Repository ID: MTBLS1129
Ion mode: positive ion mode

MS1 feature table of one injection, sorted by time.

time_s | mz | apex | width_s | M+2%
201 | 516.546 | 3.0e3 | 2 | -
201 | 516.294 | 2.8e3 | 2 | -
201 | 536.279 | 2.6e3 | 2 | -
202 | 940.298 | 1.4e4 | 6 | -
202 | 940.409 | 7.8e3 | 5 | -
202 | 940.521 | 4.3e3 | 5 | -
202 | 738.143 | 3.9e3 | 2 | -
202 | 724.991 | 7.7e3 | 2 | -
202 | 563.765 | 3.4e3 | 3 | -
202 | 885.986 | 3.2e3 | 3 | -
202 | 870.423 | 3.1e3 | 3 | -
202 | 792.053 | 2.4e3 | 2 | -
202 | 953.395 | 2.4e3 | 2 | -
202 | 653.900 | 2.4e3 | 2 | -
202 | 942.396 | 1.8e4 | 2 | -
202 | 887.893 | 8.9e3 | 5 | -
202 | 641.247 | 7.4e3 | 2 | -
202 | 999.072 | 6.7e3 | 1 | -
202 | 594.547 | 5.2e3 | 3 | -
202 | 952.177 | 5.0e3 | 3 | -
202 | 594.296 | 4.8e3 | 3 | -
202 | 628.596 | 3.3e3 | 2 | -
202 | 841.321 | 3.3e3 | 3 | -
202 | 821.955 | 3.1e3 | 2 | -
202 | 961.367 | 3.1e3 | 2 | -
202 | 861.568 | 2.5e3 | 2 | -
202 | 481.439 | 2.5e3 | 2 | -
203 | 998.814 | 1.9e4 | 3 | -
203 | 998.942 | 1.2e4 | 3 | -
203 | 887.779 | 9.2e3 | 4 | -
203 | 775.962 | 4.9e3 | 4 | -
203 | 694.412 | 4.4e3 | 2 | -
203 | 341.129 | 2.6e3 | 2 | -
203 | 725.130 | 5.1e3 | 2 | -
203 | 888.114 | 4.5e3 | 2 | -
203 | 815.111 | 3.2e3 | 2 | -
203 | 282.907 | 3.1e3 | 5 | -
204 | 712.160 | 3.6e3 | 3 | -
204 | 791.744 | 2.7e3 | 4 | -
204 | 821.787 | 2.5e3 | 3 | -
204 | 991.249 | 1.8e4 | 4 | -
204 | 872.914 | 5.3e3 | 3 | -
204 | 830.349 | 3.9e3 | 4 | -
204 | 881.615 | 3.0e3 | 3 | -
204 | 933.474 | 2.4e3 | 3 | -
205 | 991.377 | 1.6e4 | 5 | -
205 | 932.946 | 1.5e4 | 4 | -
205 | 933.300 | 6.7e3 | 4 | -
205 | 916.472 | 5.5e3 | 2 | -
205 | 922.508 | 2.5e3 | 3 | -
205 | 833.063 | 7.5e3 | 3 | -
205 | 916.266 | 6.2e3 | 3 | -
205 | 916.667 | 3.4e3 | 3 | -
205 | 817.340 | 3.2e3 | 2 | -
206 | 916.369 | 7.0e3 | 2 | -
206 | 203.063 | 6.7e3 | 3 | -
206 | 766.711 | 3.5e3 | 2 | -
206 | 791.929 | 2.7e3 | 2 | -
206 | 760.582 | 4.0e3 | 7 | -
206 | 873.949 | 3.7e3 | 1 | -
206 | 888.010 | 2.8e3 | 2 | -
207 | 199.188 | 3.5e3 | 33 | -
207 | 872.785 | 3.1e3 | 3 | -
207 | 401.153 | 1.6e4 | 3 | -
207 | 778.857 | 2.4e3 | 4 | -
207 | 257.979 | 5.3e3 | 2 | -
207 | 760.592 | 3.4e3 | 7 | -
207 | 574.535 | 2.7e3 | 2 | -
207 | 574.286 | 2.4e3 | 1 | -
207 | 545.642 | 2.4e3 | 2 | -
208 | 678.630 | 1.1e4 | 3 | -
208 | 678.753 | 8.3e3 | 3 | -
208 | 986.544 | 7.0e3 | 3 | -
208 | 673.008 | 2.8e3 | 2 | -
208 | 835.153 | 1.8e4 | 3 | -
208 | 724.004 | 1.4e4 | 4 | -
208 | 775.714 | 1.3e4 | 3 | -
208 | 835.307 | 9.4e3 | 5 | -
208 | 775.861 | 6.4e3 | 4 | -
208 | 678.814 | 6.4e3 | 4 | -
208 | 678.946 | 3.5e3 | 3 | -
208 | 835.461 | 3.3e3 | 3 | -
208 | 761.594 | 2.4e3 | 5 | -
209 | 229.142 | 5.4e3 | 3 | -
209 | 759.510 | 3.0e3 | 2 | -
209 | 907.909 | 2.5e3 | 3 | -
209 | 573.278 | 2.5e3 | 1 | -
209 | 220.096 | 2.5e3 | 1 | -
209 | 723.936 | 1.9e4 | 3 | -
209 | 835.228 | 1.4e4 | 3 | -
209 | 724.068 | 9.4e3 | 3 | -
209 | 178.032 | 9.0e3 | 3 | -
209 | 304.250 | 8.5e3 | 2 | -
209 | 724.198 | 4.9e3 | 2 | -
209 | 838.072 | 4.5e3 | 5 | -
209 | 816.609 | 4.4e3 | 2 | -
209 | 195.058 | 4.3e3 | 2 | -
209 | 383.083 | 3.9e3 | 2 | -
209 | 721.289 | 3.8e3 | 2 | -
209 | 150.036 | 3.6e3 | 2 | -
